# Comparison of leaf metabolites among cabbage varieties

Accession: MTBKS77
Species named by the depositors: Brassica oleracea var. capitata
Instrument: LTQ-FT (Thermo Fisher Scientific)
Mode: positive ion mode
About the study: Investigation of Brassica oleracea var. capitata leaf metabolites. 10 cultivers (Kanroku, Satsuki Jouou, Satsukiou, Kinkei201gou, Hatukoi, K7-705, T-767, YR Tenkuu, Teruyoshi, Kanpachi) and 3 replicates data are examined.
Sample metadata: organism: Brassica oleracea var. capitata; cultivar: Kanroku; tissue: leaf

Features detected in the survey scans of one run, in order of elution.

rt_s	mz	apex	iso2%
3195	843.625	6.6e3	-
3195	1445.399	5.5e3	-
3197	309.997	3.0e4	-
3197	796.594	2.8e4	-
3197	539.629	1.3e4	-
3197	816.613	1.1e4	-
3197	790.245	5.9e3	-
3198	235.165	4.4e4	-
3198	816.640	1.5e4	-
3198	555.174	9.8e3	-
3200	1122.645	1.4e4	-
3200	729.370	1.0e4	-
3202	1106.671	3.5e4	-
3202	382.029	2.6e4	-
3202	726.344	2.5e4	-
3202	430.371	1.8e4	-
3202	1139.617	1.3e4	-
3202	359.753	1.1e4	-
3203	1371.381	2.1e4	-
3203	725.375	1.0e4	-
3203	1123.509	9.0e3	-
3205	824.543	1.2e4	-
3205	1382.398	1.1e4	-
3205	925.272	1.1e4	-
3207	235.165	4.6e4	-
3207	381.035	4.1e4	-
3207	380.028	2.9e4	-
3207	269.813	1.3e4	-
3207	724.455	8.8e3	-
3209	380.038	2.2e4	-
3209	376.021	1.4e4	-
3209	1124.510	6.0e3	-
3209	1442.403	5.5e3	-
3212	382.029	2.7e4	-
3212	309.997	2.5e4	-
3212	610.307	4.9e3	-
3214	493.117	4.9e4	-
3214	1124.757	3.1e4	-
3214	726.391	2.5e4	-
3214	540.946	2.2e4	-
3214	539.630	1.5e4	-
3214	852.248	1.1e4	-
3214	817.682	5.5e3	-
3215	731.462	2.0e4	-
3215	612.288	9.7e3	-
3215	672.526	9.1e3	-
3215	1105.606	5.6e3	-
3217	1139.572	1.6e4	-
3217	497.111	1.6e4	-
3217	540.446	1.4e4	-
3217	1066.642	8.8e3	-
3217	1089.522	8.6e3	-
3217	745.420	8.1e3	-
3219	1219.779	1.4e4	-
3219	727.396	9.6e3	-
3219	725.472	6.1e3	-
3220	640.515	1.7e4	-
3220	359.749	1.1e4	-
3220	539.607	1.1e4	-
3220	235.161	8.2e3	-
3220	599.387	6.3e3	-
3222	377.046	1.4e4	-
3222	1316.743	1.3e4	-
3222	540.447	1.3e4	-
3222	379.046	1.1e4	-
3222	378.049	8.8e3	-
3224	617.420	2.8e4	-
3224	615.404	1.3e4	-
3224	496.118	1.1e4	-
3224	810.938	9.8e3	-
3224	740.523	9.3e3	-
3226	1127.692	1.7e4	-
3226	378.018	1.2e4	-
3226	235.187	8.6e3	-
3228	810.900	2.7e4	-
3228	223.492	7.7e3	-
3228	495.099	6.7e3	-
3229	308.000	3.2e4	-
3229	1141.577	6.1e3	-
3231	381.035	3.4e4	-
3231	496.421	1.2e4	-
3231	810.437	1.0e4	-
3231	1114.731	8.4e3	-
3231	223.496	6.2e3	-
3233	1443.405	1.0e4	-
3233	778.231	7.6e3	-
3233	609.238	7.4e3	-
3233	376.051	6.1e3	-
3234	628.499	1.6e4	-
3234	703.212	1.4e4	-
3234	724.457	9.2e3	-
3234	852.250	8.8e3	-
3234	1123.825	7.3e3	-
3234	1101.610	6.2e3	-
3236	610.211	6.5e3	-
3238	1444.403	1.1e4	-
3238	452.394	1.0e4	-
3238	1140.734	9.1e3	-
3240	725.495	2.7e4	-
3240	376.022	1.5e4	-
